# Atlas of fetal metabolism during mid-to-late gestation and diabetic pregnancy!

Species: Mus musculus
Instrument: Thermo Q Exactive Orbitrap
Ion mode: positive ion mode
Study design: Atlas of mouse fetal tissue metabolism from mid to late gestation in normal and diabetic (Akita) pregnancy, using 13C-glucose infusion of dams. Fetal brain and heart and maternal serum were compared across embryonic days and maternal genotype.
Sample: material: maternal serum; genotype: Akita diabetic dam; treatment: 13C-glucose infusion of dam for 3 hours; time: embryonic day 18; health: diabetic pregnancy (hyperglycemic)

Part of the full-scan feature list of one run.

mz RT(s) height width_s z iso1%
196.080 851 9.3e3 196 - -
277.094 851 8.9e3 141 - -
270.180 851 4.6e3 49 - -
157.080 851 4.5e3 42 - -
212.130 855 3.1e4 119 - -
382.199 855 5.4e3 56 - -
172.096 858 1.4e4 242 - -
212.117 858 7.9e3 32 - -
115.075 858 6.2e3 172 - -
379.898 858 4.5e3 28 - -
300.200 858 4.2e3 28 - -
212.012 862 3.6e4 102 - -
104.043 862 6.7e3 141 - -
118.052 862 6.0e3 57 - -
171.053 862 5.3e3 74 - -
187.096 862 4.9e3 85 - -
401.886 862 4.7e3 50 - -
212.074 865 1.3e4 28 - -
113.060 865 4.8e3 50 - -
177.148 869 5.1e3 60 - -
215.102 869 4.8e3 88 - -
188.091 869 4.5e3 39 - -
138.055 872 5.2e3 50 - -
220.924 876 2.7e4 186 - -
274.175 876 6.5e3 78 - -
104.082 876 5.2e3 28 - -
242.157 876 4.8e3 88 - -
142.948 879 9.0e4 203 - -
122.081 879 4.2e4 216 - -
212.059 879 3.1e4 28 - -
331.001 879 3.9e3 18 - -
373.943 883 1.9e4 138 - -
198.943 883 1.4e4 165 - -
212.053 883 1.1e4 189 - -
427.930 883 7.7e3 109 - -
201.112 883 6.0e3 169 - -
376.936 883 5.7e3 98 - -
308.998 883 5.7e3 74 - -
168.096 883 5.4e3 116 - -
100.039 883 4.0e3 18 - -
